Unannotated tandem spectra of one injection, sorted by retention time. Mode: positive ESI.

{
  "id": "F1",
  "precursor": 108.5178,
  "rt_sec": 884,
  "masses": [76.0204, 77.9991, 82.0000, 85.0097, 85.0226, 86.0075, 87.0047, 87.0300, 88.0040, 89.0020, 93.0096, 95.0096, 96.0094, 97.0103, 98.0136, 98.9386, 99.0134, 99.9485, 104.0358, 105.0146, 106.0150, 107.0164],
  "heights": [5, 15, 3, 4, 4, 16, 100, 3, 34, 9, 4, 12, 88, 64, 54, 3, 4, 4, 3, 19, 33, 13]
}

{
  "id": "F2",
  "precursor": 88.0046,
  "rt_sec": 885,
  "masses": [76.0155, 78.9997, 80.0008, 81.9345, 84.0021, 85.0219, 86.0102, 88.0058],
  "heights": [32, 30, 41, 28, 80, 45, 37, 100]
}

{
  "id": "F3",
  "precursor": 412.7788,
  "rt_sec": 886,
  "masses": [86.0947, 124.9928, 144.0003, 180.9566, 234.1002, 282.9286, 290.7934, 319.1923, 320.1936, 337.2035, 338.2096, 339.2264, 340.2406, 345.2092, 355.2109, 363.2193, 364.2395, 364.7614, 384.7688, 394.2625, 402.8257, 412.7765],
  "heights": [9, 10, 8, 9, 8, 9, 7, 11, 15, 100, 10, 14, 7, 11, 14, 12, 11, 7, 7, 7, 7, 18]
}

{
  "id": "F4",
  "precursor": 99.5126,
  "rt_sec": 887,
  "masses": [76.0170, 77.9991, 78.9992, 79.0177, 82.9966, 83.9955, 84.9946, 85.0230, 87.0036, 88.0047, 88.0226, 89.0010, 90.0038, 93.0005, 96.0102, 97.0100, 97.9528, 98.0052],
  "heights": [1, 10, 9, 7, 4, 2, 2, 2, 36, 45, 12, 8, 2, 2, 41, 100, 2, 13]
}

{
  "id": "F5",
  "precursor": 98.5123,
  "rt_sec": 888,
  "masses": [77.9989, 79.0001, 82.9971, 86.0067, 87.0047, 87.0291, 88.0052, 92.9772, 94.0277, 95.0118, 96.0102, 96.0611, 97.0099],
  "heights": [15, 6, 6, 3, 100, 2, 22, 2, 2, 4, 84, 2, 60]
}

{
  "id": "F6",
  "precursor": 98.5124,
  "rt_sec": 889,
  "masses": [77.9997, 79.0000, 82.9953, 84.1201, 86.0073, 87.0045, 87.0801, 88.0048, 88.0261, 90.9472, 92.0256, 94.0043, 94.0282, 95.8752, 95.9802, 96.0098, 97.0095],
  "heights": [19, 3, 4, 1, 4, 100, 1, 9, 2, 1, 1, 1, 3, 1, 1, 87, 21]
}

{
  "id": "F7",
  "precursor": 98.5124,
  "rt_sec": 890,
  "masses": [76.9998, 77.9808, 77.9991, 79.0015, 82.9957, 83.9970, 85.0229, 86.0056, 87.0043, 88.0057, 90.9485, 95.0124, 96.0097, 96.0534, 97.0108],
  "heights": [1, 2, 13, 3, 1, 1, 4, 2, 100, 10, 2, 1, 69, 1, 10]
}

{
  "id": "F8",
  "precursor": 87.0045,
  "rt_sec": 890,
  "masses": [76.9321, 77.9979, 78.9995, 87.0048],
  "heights": [8, 16, 13, 100]
}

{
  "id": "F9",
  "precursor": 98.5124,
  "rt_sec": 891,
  "masses": [77.9992, 82.9951, 83.9998, 85.0235, 86.0071, 87.0042, 88.0056, 90.9468, 94.0288, 95.0109, 96.0094, 97.0096],
  "heights": [19, 2, 1, 1, 3, 100, 9, 2, 3, 3, 98, 13]
}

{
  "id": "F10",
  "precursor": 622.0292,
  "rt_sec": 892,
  "masses": [210.9218, 214.9156, 227.9268, 228.9098, 230.8920, 244.9343, 245.9396, 269.9330, 270.9232, 289.9440, 290.9240, 329.9626, 331.9530, 393.9709, 400.3427, 413.9787, 475.9934, 477.9825, 478.9830, 540.0078, 558.0128, 622.0298],
  "heights": [3, 2, 5, 2, 3, 2, 5, 2, 2, 5, 4, 3, 2, 4, 2, 3, 6, 3, 2, 12, 4, 100]
}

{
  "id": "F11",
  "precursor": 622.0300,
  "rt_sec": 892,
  "masses": [186.9604, 212.9183, 226.9160, 227.9211, 229.9188, 243.9410, 245.9408, 247.9338, 254.9232, 267.9376, 269.9430, 270.9249, 274.9304, 287.9456, 288.9320, 311.9511, 331.9546, 475.9924, 477.9929, 540.0106, 558.0087, 622.0288],
  "heights": [3, 2, 2, 3, 2, 3, 3, 2, 2, 3, 3, 2, 2, 2, 4, 2, 4, 3, 4, 13, 4, 100]
}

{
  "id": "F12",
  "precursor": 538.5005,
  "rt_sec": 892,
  "masses": [156.8899, 170.9712, 229.9241, 262.8058, 320.8396, 360.8270, 363.7872, 391.8091, 395.4858, 421.7957, 435.1735, 451.4978, 466.2915, 476.3643, 489.4977, 498.4926, 498.9919, 499.4846, 503.7025, 507.5030, 508.0100, 508.5004],
  "heights": [7, 7, 7, 6, 7, 8, 7, 9, 9, 7, 6, 7, 8, 7, 7, 82, 17, 7, 7, 100, 16, 17]
}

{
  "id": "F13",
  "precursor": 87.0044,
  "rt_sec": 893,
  "masses": [77.9980, 80.0120, 81.9999, 84.8636, 85.0242, 87.0059],
  "heights": [36, 19, 15, 10, 19, 100]
}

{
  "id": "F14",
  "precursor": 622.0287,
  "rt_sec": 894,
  "masses": [125.9895, 204.9733, 210.9175, 232.9173, 243.9411, 245.9379, 247.9302, 254.9231, 267.9406, 269.9409, 274.9255, 289.9451, 311.9468, 329.9581, 331.9576, 351.9522, 353.9413, 455.9861, 477.9928, 540.0063, 558.0184, 622.0294],
  "heights": [2, 2, 2, 2, 2, 3, 3, 2, 2, 2, 3, 5, 2, 2, 2, 2, 2, 5, 7, 10, 2, 100]
}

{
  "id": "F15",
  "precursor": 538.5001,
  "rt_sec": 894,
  "masses": [236.8571, 247.9390, 248.9060, 286.8482, 292.7357, 319.8033, 321.9324, 329.9804, 378.7766, 387.3239, 408.2623, 433.9489, 447.7838, 463.2849, 480.4898, 489.8176, 498.4922, 499.0039, 507.4969, 507.9994, 516.4977, 516.9999],
  "heights": [8, 11, 7, 10, 6, 9, 9, 7, 8, 7, 8, 14, 8, 7, 10, 9, 62, 8, 100, 8, 12, 8]
}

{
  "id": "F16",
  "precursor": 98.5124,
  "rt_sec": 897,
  "masses": [77.0008, 77.9991, 78.9993, 82.9972, 86.0076, 87.0046, 88.0047, 90.9470, 95.0124, 96.0097, 96.0324, 97.0099],
  "heights": [1, 17, 1, 3, 3, 100, 4, 2, 2, 79, 1, 5]
}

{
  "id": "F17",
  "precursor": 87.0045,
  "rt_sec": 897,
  "masses": [77.0020, 78.0007, 84.0035, 87.0042],
  "heights": [10, 8, 7, 100]
}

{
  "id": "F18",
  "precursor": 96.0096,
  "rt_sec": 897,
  "masses": [77.0003, 82.9995, 86.0077, 87.0014, 88.0235, 89.9366, 94.0118, 96.0107],
  "heights": [16, 30, 100, 21, 16, 13, 17, 28]
}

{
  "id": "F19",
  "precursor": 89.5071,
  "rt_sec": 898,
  "masses": [77.0022, 77.9998, 78.9980, 79.0171, 81.9379, 82.0162, 82.9383, 82.9954, 86.0074, 87.0046, 87.0849],
  "heights": [5, 19, 3, 5, 7, 3, 3, 5, 16, 100, 3]
}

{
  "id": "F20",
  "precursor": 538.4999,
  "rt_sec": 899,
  "masses": [222.8562, 291.8603, 319.7949, 329.7592, 363.7896, 382.8056, 409.8038, 436.8547, 441.2571, 451.8105, 453.7713, 471.7977, 475.7592, 480.4984, 481.2174, 489.8122, 498.4951, 500.9886, 507.4977, 510.0040, 519.0015, 526.9808],
  "heights": [15, 14, 20, 15, 19, 16, 14, 14, 14, 14, 16, 31, 14, 24, 15, 28, 54, 24, 20, 100, 59, 30]
}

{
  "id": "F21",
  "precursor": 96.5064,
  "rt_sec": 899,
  "masses": [77.0013, 77.9995, 81.9376, 81.9976, 82.9970, 84.9383, 86.0065, 87.0048, 87.0701, 88.0068, 90.9476, 91.9470],
  "heights": [1, 18, 13, 1, 3, 1, 6, 100, 1, 3, 10, 1]
}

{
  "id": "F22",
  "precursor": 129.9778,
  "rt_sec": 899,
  "masses": [82.0677, 83.9243, 84.0821, 87.9711, 88.9323, 88.9678, 89.9389, 90.9025, 90.9471, 98.9601, 100.9389, 101.9395, 111.9675, 112.9758, 113.9638, 114.9622, 115.9415, 115.9626, 116.9744, 118.9423, 124.9606, 125.9635],
  "heights": [5, 4, 7, 4, 8, 4, 25, 17, 29, 3, 5, 4, 9, 6, 100, 5, 6, 10, 4, 11, 4, 8]
}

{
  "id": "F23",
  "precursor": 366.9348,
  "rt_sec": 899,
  "masses": [128.8712, 160.9571, 172.8592, 178.8773, 179.8778, 215.9010, 223.0085, 226.8934, 260.8902, 264.8655, 267.3261, 277.9070, 278.9008, 280.9132, 282.8795, 295.9019, 296.9138, 297.8751, 307.8043, 324.9067, 328.7949, 329.3803],
  "heights": [24, 10, 25, 10, 24, 15, 12, 16, 42, 11, 11, 19, 100, 10, 14, 11, 40, 10, 11, 31, 23, 11]
}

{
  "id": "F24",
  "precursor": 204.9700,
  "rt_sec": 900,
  "masses": [84.9600, 90.9498, 105.9347, 113.9634, 114.9828, 116.9735, 118.9430, 128.9510, 129.9525, 132.9692, 135.9443, 136.9540, 141.9596, 143.9713, 145.9294, 157.9669, 159.9697, 163.9413, 164.9422, 176.9798, 181.9519, 186.9571],
  "heights": [57, 17, 39, 19, 21, 27, 47, 72, 19, 19, 16, 18, 25, 16, 68, 18, 39, 100, 26, 21, 42, 28]
}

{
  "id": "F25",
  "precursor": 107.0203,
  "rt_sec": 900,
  "masses": [77.0020, 77.9988, 81.9375, 82.9794, 82.9969, 86.0071, 87.0047, 87.9464, 88.9320, 89.9391, 90.9049, 90.9484, 90.9891, 96.0099, 97.9545, 98.0181, 98.9363, 98.9842, 99.9477, 100.9443, 103.0161, 105.0409],
  "heights": [4, 32, 15, 2, 5, 15, 100, 3, 8, 11, 4, 12, 2, 30, 2, 3, 2, 2, 18, 4, 2, 2]
}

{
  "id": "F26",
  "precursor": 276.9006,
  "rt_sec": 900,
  "masses": [84.9586, 114.9589, 143.8605, 158.9762, 159.9782, 160.9677, 161.8734, 171.0029, 172.8630, 173.9898, 176.9824, 178.8741, 179.8801, 197.8855, 208.8828, 215.8986, 226.8938, 243.9043, 252.8867, 253.8799, 254.8925, 276.8980],
  "heights": [39, 23, 24, 17, 24, 17, 21, 19, 28, 17, 18, 21, 23, 19, 36, 18, 21, 17, 21, 100, 24, 19]
}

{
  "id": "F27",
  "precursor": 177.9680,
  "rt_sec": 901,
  "masses": [90.9498, 97.9718, 99.9559, 105.9343, 111.9684, 114.9848, 117.9325, 118.9410, 125.9610, 128.9509, 129.9515, 131.9761, 132.0437, 132.9715, 135.9465, 139.9645, 145.9698, 146.9629, 152.9733, 153.9696, 157.9723, 158.9615],
  "heights": [14, 12, 13, 15, 33, 18, 38, 14, 16, 100, 19, 13, 16, 31, 47, 37, 15, 40, 19, 21, 20, 22]
}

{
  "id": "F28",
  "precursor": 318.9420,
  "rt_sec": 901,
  "masses": [84.9618, 141.9583, 162.8793, 172.8620, 190.8753, 208.8909, 215.7896, 218.8668, 226.8974, 234.8806, 235.8732, 238.8809, 253.8808, 254.8917, 275.8603, 275.9100, 276.9020, 280.9019, 293.8984, 293.9317, 295.8761, 295.9270],
  "heights": [30, 19, 22, 26, 33, 23, 20, 37, 31, 19, 19, 21, 24, 45, 26, 21, 25, 52, 48, 20, 51, 100]
}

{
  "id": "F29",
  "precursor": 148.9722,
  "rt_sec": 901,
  "masses": [89.9378, 90.9038, 100.9542, 105.9532, 113.9648, 115.9640, 116.9706, 118.9704, 122.9705, 123.9632, 126.0419, 128.9507, 129.9489, 130.9664, 131.9301, 131.9715, 132.9680, 133.9255, 133.9606, 141.9600, 146.9611, 146.9806],
  "heights": [20, 13, 11, 13, 47, 13, 25, 12, 21, 14, 9, 100, 12, 26, 29, 38, 11, 10, 13, 22, 24, 9]
}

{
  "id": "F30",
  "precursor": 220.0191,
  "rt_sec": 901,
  "masses": [97.9699, 100.9687, 114.9889, 116.9748, 117.9322, 118.9433, 131.9773, 132.9959, 135.9455, 136.9508, 141.9590, 142.9683, 145.9712, 153.9510, 158.9741, 159.9691, 160.9712, 162.9701, 176.9843, 178.9737, 188.8643, 198.9465],
  "heights": [13, 8, 14, 21, 9, 13, 9, 11, 28, 27, 100, 10, 8, 14, 40, 19, 18, 18, 34, 22, 9, 8]
}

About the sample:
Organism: Homo sapiens
Acquired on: maXis 4G
Preparation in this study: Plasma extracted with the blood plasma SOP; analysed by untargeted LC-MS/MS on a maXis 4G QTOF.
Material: blood plasma
Clinical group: healthy
Study: Nobel twin study blood plasma
